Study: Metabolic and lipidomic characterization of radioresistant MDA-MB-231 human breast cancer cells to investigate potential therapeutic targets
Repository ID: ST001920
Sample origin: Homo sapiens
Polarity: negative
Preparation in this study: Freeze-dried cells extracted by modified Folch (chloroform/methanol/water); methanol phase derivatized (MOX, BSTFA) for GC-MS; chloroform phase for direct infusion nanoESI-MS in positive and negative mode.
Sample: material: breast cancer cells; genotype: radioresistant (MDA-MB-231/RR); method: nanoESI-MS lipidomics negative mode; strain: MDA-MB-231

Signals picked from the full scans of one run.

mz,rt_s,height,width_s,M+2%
747.7,2,8.1e3,2,-
885.6,2,1.2e4,3,-
747.5,3,8.2e3,3,-
608.1,3,7.2e3,15,-
615.8,3,8.4e3,5,-
785.8,3,1.5e4,10,-
578.1,3,7.4e3,4,-
785.4,4,9.5e3,1,-
788.1,4,1.3e4,6,-
596.1,4,7.9e3,4,-
788.5,4,1.4e4,4,-
585.9,4,8.5e3,5,-
563.8,4,1.1e4,1,-
787.4,4,9.2e3,6,-
564.8,4,1.3e4,8,-
807.8,4,9.0e3,9,-
583.1,5,7.4e3,3,-
747.5,5,7.4e3,4,-
788.3,5,1.3e4,10,-
564.3,6,1.1e4,1,-
885.5,6,9.9e3,2,-
536.4,6,7.3e3,5,-
885.5,6,1.1e4,13,-
807.5,6,8.0e3,4,-
610.1,6,7.9e3,8,-
584.5,7,1.5e4,7,-
565.3,7,1.1e4,1,-
785.4,7,9.6e3,2,-
616.0,7,8.0e3,11,-
788.8,7,8.9e3,3,-
596.2,7,8.6e3,4,-
585.0,7,1.5e4,9,-
562.4,7,1.1e4,6,-
565.1,7,1.4e4,4,-
584.0,7,9.0e3,7,-
568.2,7,7.3e3,10,-
787.2,8,7.5e3,1,-
759.7,8,7.4e3,4,-
564.8,8,1.3e4,14,-
563.1,8,1.7e4,2,-
785.5,8,8.3e3,2,-
596.1,8,8.1e3,5,-
787.5,9,8.1e3,9,-
885.7,9,7.4e3,2,-
566.1,9,9.5e3,10,-
586.8,9,9.7e3,16,-
585.7,10,9.4e3,6,-
558.8,10,7.3e3,10,-
537.1,10,1.3e4,11,-
565.2,10,1.3e4,2,-
585.0,10,1.5e4,3,-
536.8,10,1.1e4,4,-
565.8,10,8.0e3,6,-
564.1,11,1.3e4,7,-
586.6,11,9.1e3,10,-
562.8,11,1.5e4,2,-
562.3,11,7.2e3,1,-
564.5,11,1.1e4,1,-
787.8,11,9.4e3,2,-
610.3,11,8.0e3,13,-
535.2,11,9.5e3,7,-
785.7,11,1.3e4,4,-
585.1,12,1.3e4,1,-
563.3,12,1.5e4,2,-
786.9,12,1.2e4,12,-
568.2,12,7.5e3,5,-
788.2,12,1.2e4,12,-
760.3,12,1.0e4,6,-
616.1,12,8.0e3,13,-
787.3,12,1.0e4,6,-
582.9,12,7.9e3,9,-
584.7,12,1.5e4,2,-
562.4,12,8.4e3,1,-
615.9,13,7.5e3,8,-
584.1,13,9.1e3,7,-
578.0,13,7.6e3,8,-
558.9,13,7.6e3,14,-
608.8,13,7.3e3,17,-
748.6,13,7.6e3,11,-
786.2,13,1.4e4,16,-
788.4,13,1.2e4,3,-
807.7,13,8.6e3,6,-
560.9,13,7.5e3,6,-
596.2,13,7.6e3,10,-
786.9,13,9.3e3,7,-
536.0,13,7.2e3,17,-
563.0,13,1.8e4,14,-
566.1,14,9.4e3,8,-
885.3,14,7.3e3,1,-
747.6,14,7.8e3,7,-
582.6,14,7.7e3,11,-
565.1,15,1.4e4,5,-
536.5,15,8.4e3,2,-
562.6,15,1.4e4,1,-
561.8,15,9.5e3,18,-
760.3,15,8.3e3,2,-
585.0,15,1.6e4,3,-
535.0,15,9.8e3,3,-
594.1,15,1.4e4,7,-
610.5,15,8.2e3,16,-
